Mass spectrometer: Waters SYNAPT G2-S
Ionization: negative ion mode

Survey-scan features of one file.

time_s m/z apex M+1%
97 538.011 5.1e2 -
97 605.998 4.9e2 -
97 160.061 4.6e2 -
97 531.991 3.6e2 -
98 361.051 4.1e2 -
98 464.003 4.1e2 -
98 339.069 3.4e2 -
99 350.074 3.6e2 -
99 292.987 3.3e2 -
102 254.916 5.7e2 -
102 254.926 5.6e2 -
102 154.948 4.4e2 -
102 186.940 3.7e2 -
103 150.916 7.8e2 -
103 238.932 6.2e2 -
103 172.062 4.9e2 -
104 218.983 5.3e2 -
104 534.842 5.0e2 -
104 164.928 3.8e2 -
105 237.091 1.4e3 -
105 351.059 9.8e2 -
105 582.883 4.8e2 -
105 292.927 4.1e2 -
106 166.910 7.1e2 -
106 226.877 5.4e2 -
106 430.839 5.3e2 -
107 224.939 7.3e2 -
107 272.882 6.2e2 -
107 184.877 4.9e2 -
107 466.853 4.1e2 -
108 240.911 7.1e2 -
108 303.847 4.2e2 -
108 308.099 3.8e2 -
108 324.863 3.3e2 -
109 145.051 8.0e2 -
110 211.908 4.3e2 -
112 310.931 1.2e3 -
112 289.885 1.1e3 -
112 330.880 6.4e2 -
112 339.033 5.0e2 -
112 524.886 4.3e2 -
112 361.013 4.3e2 -
112 326.903 3.6e2 -
112 429.003 3.4e2 -
113 194.906 1.3e3 -
113 518.870 8.3e2 -
113 382.895 4.1e2 -
114 398.867 8.2e2 21
114 244.888 5.9e2 -
115 242.943 1.9e3 -
115 452.922 1.6e3 -
115 255.233 8.8e2 -
115 397.859 4.1e2 -
116 130.967 1.7e3 -
116 146.962 8.8e2 -
116 514.892 6.6e2 -
116 360.913 4.1e2 -
116 654.843 3.5e2 -
117 435.854 5.7e2 -
117 102.957 5.0e2 -
117 421.811 4.3e2 -
117 390.894 4.0e2 -
117 340.868 3.8e2 -
118 384.935 1.7e3 -
118 520.909 1.2e3 -
118 450.883 7.7e2 -
118 151.028 4.3e2 -
118 394.891 4.0e2 -
118 407.850 4.0e2 -
119 378.918 1.6e3 -
119 291.883 3.5e2 -
120 180.973 1.9e3 -
120 446.905 8.4e2 -
120 148.900 4.9e2 -
120 456.898 4.5e2 -
120 306.919 4.5e2 -
120 582.879 4.0e2 -
121 304.913 5.4e2 -
121 534.840 4.8e2 -
121 586.856 4.5e2 -
121 366.930 4.2e2 -
121 244.881 3.6e2 -
123 316.948 2.9e3 -
123 298.943 4.6e2 -
124 436.019 9.8e2 -
124 588.896 6.5e2 17
124 151.027 6.4e2 -
124 254.917 6.0e2 -
125 351.055 4.7e2 -
125 167.918 3.6e2 -
126 174.023 3.6e2 -
130 186.930 6.2e2 -
132 244.889 4.0e2 -
132 425.993 3.4e2 -
134 148.048 6.7e2 -
134 691.073 5.8e2 -
134 89.025 3.8e2 -
134 701.951 3.6e2 -
135 639.982 8.6e2 -
135 373.992 4.3e2 -
135 556.102 3.8e2 -
136 272.884 3.9e2 -
137 538.192 6.4e2 -
137 633.966 5.7e2 -
137 470.130 4.4e2 40
137 373.999 3.9e2 -
137 437.027 3.3e2 -
138 441.025 7.6e2 -
139 134.048 1.9e3 -
139 266.089 8.1e2 -
139 707.970 5.9e2 -
141 299.065 4.1e2 -
142 267.096 8.1e2 -
142 369.036 6.4e2 -
142 674.165 5.0e2 -
142 446.909 3.9e2 -
142 245.115 3.3e2 -
143 565.977 6.7e2 -
145 446.903 4.5e2 -
146 571.995 1.3e3 19
147 437.024 5.9e2 -
147 254.921 4.7e2 -
148 504.008 1.7e3 18
148 827.044 3.6e2 -
149 284.031 4.7e2 -
150 359.983 7.2e2 -
150 633.962 4.7e2 -
150 365.135 3.5e2 -
151 497.991 1.2e3 -
151 373.994 5.5e2 -
151 234.065 5.0e2 -
152 300.046 2.0e3 -
152 430.004 1.1e3 -
152 296.099 6.9e2 -
152 394.137 6.5e2 -
152 144.046 6.2e2 -
152 190.052 5.6e2 -
152 258.040 5.2e2 -
152 613.051 3.5e2 -
152 692.068 3.4e2 -
153 295.032 9.5e2 -
153 310.001 7.8e2 -
153 377.113 5.7e2 -
153 366.129 5.2e2 -
153 284.000 4.8e2 -
153 146.061 4.4e2 -
153 344.146 4.3e2 -
153 374.088 3.8e2 -
154 276.085 2.4e3 17
154 281.250 4.8e2 -
154 358.004 4.0e2 -
154 306.004 3.9e2 -
154 357.088 3.9e2 -
154 308.098 3.7e2 -
154 284.021 3.5e2 -
154 707.961 3.3e2 -
156 742.153 2.0e3 36
156 429.074 1.2e3 -
156 810.140 1.0e3 51
156 600.161 9.6e2 38
156 736.137 8.3e2 32
156 263.996 5.5e2 -
156 719.235 5.4e2 -
156 855.209 5.1e2 -
156 278.052 4.2e2 -
156 753.037 4.1e2 -
156 408.958 3.9e2 -
156 367.105 3.3e2 -
157 725.253 3.0e3 -
157 103.056 3.0e3 10
157 222.031 2.7e3 12
157 793.238 2.4e3 -
157 623.081 2.0e3 20
157 362.017 1.9e3 -
157 861.226 1.7e3 30
157 481.090 1.7e3 21
157 72.009 1.4e3 -
157 532.176 1.4e3 39
157 405.163 1.4e3 24
157 617.064 1.2e3 23
157 668.149 1.2e3 21
157 549.077 1.1e3 22
157 912.313 1.1e3 -
157 691.069 1.1e3 -
157 685.051 7.0e2 -
157 548.150 6.7e2 -
157 477.080 6.5e2 -
157 878.128 6.3e2 -
157 531.131 3.8e2 -
157 314.986 3.5e2 -
158 436.021 3.1e3 -
158 390.082 2.1e3 -
158 412.062 9.6e2 -
158 759.058 8.2e2 35
158 391.092 6.7e2 -
159 195.913 6.0e2 -
159 513.962 4.4e2 -
161 331.092 8.5e2 -
161 309.109 7.6e2 -
161 245.096 3.6e2 -
